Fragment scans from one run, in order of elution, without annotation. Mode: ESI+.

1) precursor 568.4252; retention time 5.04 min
371.046 (0.333)
372.058 (1.000)
476.381 (0.377)

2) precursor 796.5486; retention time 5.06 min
184.074 (0.111)
613.478 (0.064)
613.523 (0.018)
693.391 (0.020)
698.519 (0.010)
698.560 (0.024)
714.494 (0.017)
737.479 (0.102)
794.002 (0.013)
796.544 (1.000)

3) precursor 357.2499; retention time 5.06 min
86.100 (0.027)
135.921 (0.033)
162.945 (0.305)
162.953 (0.107)
236.232 (0.352)
264.268 (0.136)
294.203 (0.147)
348.249 (0.374)
357.249 (1.000)

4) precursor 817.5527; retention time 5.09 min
219.175 (0.235)
514.462 (0.331)
526.285 (0.136)
576.275 (0.224)
632.332 (0.285)
638.447 (0.173)
688.403 (0.860)
713.487 (0.153)
744.455 (0.253)
817.548 (1.000)

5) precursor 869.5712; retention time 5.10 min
184.073 (0.298)
675.542 (1.000)
869.575 (0.148)

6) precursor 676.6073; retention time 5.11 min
184.074 (1.000)
185.076 (0.260)
658.538 (0.044)

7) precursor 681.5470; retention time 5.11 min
184.073 (0.284)
185.075 (0.081)
453.122 (0.064)
498.487 (0.228)
509.185 (0.150)
565.249 (0.153)
621.312 (0.264)
622.478 (0.375)
639.323 (0.070)
681.553 (1.000)

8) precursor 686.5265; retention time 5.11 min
184.079 (0.125)
413.261 (0.045)
467.370 (0.048)
492.481 (0.111)
514.449 (0.044)
514.483 (0.063)
656.994 (0.142)
675.538 (0.140)
675.560 (0.070)
686.532 (1.000)

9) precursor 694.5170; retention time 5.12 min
418.205 (0.016)
448.786 (0.016)
474.467 (0.080)
492.476 (0.092)
579.534 (0.101)
579.570 (0.019)
610.397 (0.018)
654.417 (0.044)
664.980 (0.092)
694.519 (1.000)

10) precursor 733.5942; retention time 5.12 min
184.073 (0.399)
675.544 (1.000)
733.590 (0.281)

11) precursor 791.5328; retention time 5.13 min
492.483 (0.176)
521.253 (0.054)
597.477 (0.043)
664.985 (0.084)
694.518 (1.000)
697.524 (0.187)

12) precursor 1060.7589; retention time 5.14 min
514.466 (0.042)
638.449 (0.042)
697.527 (0.470)
698.527 (0.044)
1032.286 (0.040)
1057.407 (0.035)
1060.770 (1.000)

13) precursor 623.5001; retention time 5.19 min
195.039 (0.023)
279.126 (0.026)
429.277 (0.026)
454.132 (0.034)
455.138 (0.025)
510.192 (0.070)
511.190 (0.125)
563.255 (0.038)
567.249 (0.098)
623.499 (1.000)

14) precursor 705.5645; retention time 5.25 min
184.074 (0.254)
185.077 (0.091)
186.078 (0.101)
187.082 (0.036)
703.357 (0.011)
705.568 (1.000)

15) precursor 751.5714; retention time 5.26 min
125.000 (0.016)
184.074 (0.275)
185.075 (0.024)
186.073 (0.016)
692.415 (0.016)
692.440 (0.012)
720.539 (0.016)
734.556 (0.033)
751.570 (1.000)

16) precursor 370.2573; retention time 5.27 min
104.108 (0.048)
118.918 (0.068)
133.108 (0.072)
162.946 (0.412)
173.156 (0.021)
222.021 (0.187)
262.250 (0.025)
262.275 (0.076)
361.253 (0.358)
370.255 (1.000)

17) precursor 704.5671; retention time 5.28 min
184.074 (0.335)
185.077 (0.121)
186.077 (0.091)
187.084 (0.017)
704.565 (1.000)

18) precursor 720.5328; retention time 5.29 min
184.074 (0.030)
444.217 (0.016)
461.787 (0.016)
500.484 (0.086)
500.507 (0.031)
518.492 (0.119)
650.429 (0.026)
680.423 (0.024)
690.995 (0.068)
720.534 (1.000)

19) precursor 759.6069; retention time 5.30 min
184.073 (0.290)
701.558 (1.000)

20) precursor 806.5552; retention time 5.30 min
184.074 (0.320)
550.352 (0.036)
660.456 (0.023)
661.465 (0.562)
662.479 (0.029)
693.457 (0.027)
706.469 (0.026)
760.543 (0.039)
806.555 (1.000)

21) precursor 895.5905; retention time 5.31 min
184.073 (0.228)
701.558 (1.000)
895.585 (0.207)

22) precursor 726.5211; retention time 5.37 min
146.982 (0.159)
184.074 (0.191)
439.220 (0.053)
521.459 (0.203)
542.476 (0.042)
543.436 (0.714)
543.492 (0.064)
667.432 (1.000)

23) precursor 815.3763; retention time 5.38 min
116.970 (0.087)
195.036 (0.723)
427.011 (0.221)
445.023 (0.030)
603.031 (0.316)
609.279 (0.065)
621.039 (0.262)
621.347 (0.164)
797.054 (0.217)
815.371 (1.000)

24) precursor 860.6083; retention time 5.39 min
262.253 (0.114)
264.268 (0.050)
500.492 (0.049)
518.489 (0.490)
536.500 (0.058)
800.517 (0.106)
802.536 (0.052)
815.455 (0.044)
842.598 (0.542)
860.600 (1.000)

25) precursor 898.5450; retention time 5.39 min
184.073 (0.152)
704.522 (1.000)
898.550 (0.440)

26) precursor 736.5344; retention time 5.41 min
184.071 (0.105)
185.081 (0.011)
186.079 (0.016)
311.261 (0.035)
512.329 (0.018)
595.472 (0.138)
677.478 (0.041)
736.537 (1.000)

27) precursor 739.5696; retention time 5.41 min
86.098 (0.022)
162.950 (0.041)
184.075 (0.214)
444.218 (0.051)
458.305 (0.052)
470.226 (0.035)
556.462 (0.038)
680.438 (0.379)
739.567 (1.000)

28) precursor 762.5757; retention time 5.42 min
184.072 (0.294)
704.521 (1.000)
704.572 (0.069)
762.581 (0.316)

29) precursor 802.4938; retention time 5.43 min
146.981 (0.073)
184.074 (0.262)
518.264 (0.098)
597.486 (0.177)
619.468 (0.996)
683.413 (0.069)
742.477 (0.071)
743.459 (1.000)
799.980 (0.073)

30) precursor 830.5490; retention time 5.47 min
184.073 (0.267)
222.086 (0.019)
550.349 (0.033)
645.434 (0.225)
673.435 (0.017)
674.435 (0.045)
685.465 (0.030)
770.504 (0.019)
772.552 (0.098)
830.559 (1.000)

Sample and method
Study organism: Homo sapiens/Rattus norvegicus
This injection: method: QTOF positive mode
Project: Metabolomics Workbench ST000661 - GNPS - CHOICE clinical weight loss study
